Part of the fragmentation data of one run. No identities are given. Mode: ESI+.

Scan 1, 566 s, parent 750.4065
219.0896 ... 10, 220.0905 ... 3, 271.0727 ... 3, 317.0359 ... 4, 331.1389 ... 4,
471.1529 ... 4, 693.3492 ... 11, 694.3538 ... 4, 695.3372 ... 3, 709.3785 ... 100,
710.3810 ... 50, 711.3814 ... 46, 712.3847 ... 19, 713.3809 ... 5

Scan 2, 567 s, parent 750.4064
175.1089 ... 6, 219.0921 ... 6, 319.0331 ... 5, 331.1431 ... 5, 351.0835 ... 4,
387.2033 ... 4, 487.1767 ... 6, 693.3497 ... 17, 694.3571 ... 6, 695.3581 ... 6,
709.3804 ... 100, 710.3862 ... 57, 711.3793 ... 39, 712.3856 ... 16

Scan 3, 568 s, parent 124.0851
83.0602 ... 7, 84.0442 ... 4, 107.0566 ... 2, 124.0854 ... 100

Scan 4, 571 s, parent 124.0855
83.0584 ... 2, 84.0406 ... 4, 124.0845 ... 100

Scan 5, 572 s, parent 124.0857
123.0579 ... 4, 123.0918 ... 10, 123.9612 ... 3, 124.0854 ... 100

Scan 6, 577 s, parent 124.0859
83.0605 ... 3, 109.1458 ... 3, 122.0831 ... 3, 124.0847 ... 100

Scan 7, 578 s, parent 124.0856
83.0582 ... 5, 84.0414 ... 3, 107.0593 ... 4, 124.0841 ... 100

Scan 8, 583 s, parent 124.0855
83.0604 ... 3, 107.0560 ... 1, 124.0862 ... 100

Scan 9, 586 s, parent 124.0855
80.0467 ... 4, 83.0464 ... 4, 84.0441 ... 5, 124.0853 ... 100

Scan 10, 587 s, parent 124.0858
107.0621 ... 3, 124.0851 ... 100

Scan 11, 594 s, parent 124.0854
82.0495 ... 2, 83.0571 ... 1, 84.0494 ... 4, 124.0856 ... 100

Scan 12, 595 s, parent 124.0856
83.0596 ... 10, 107.0581 ... 4, 124.0859 ... 100

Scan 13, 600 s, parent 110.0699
77.9982 ... 11, 89.5082 ... 10, 98.4910 ... 6, 98.5069 ... 7, 110.0694 ... 100

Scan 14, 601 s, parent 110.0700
77.9975 ... 5, 87.0051 ... 6, 95.0110 ... 4, 110.0702 ... 100

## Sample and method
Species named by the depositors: Homo sapiens
Acquired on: maXis
Preparation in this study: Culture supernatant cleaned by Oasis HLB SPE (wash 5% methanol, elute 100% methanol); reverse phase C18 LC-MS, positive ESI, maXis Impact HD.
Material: culture supernatant
Medium: reinforced clostridial medium
Extract: SPE, 100% methanol elution
Setting: anaerobic
Method: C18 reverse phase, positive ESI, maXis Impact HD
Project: HMP cultures full set
Tags: bacteria, cultures, gut
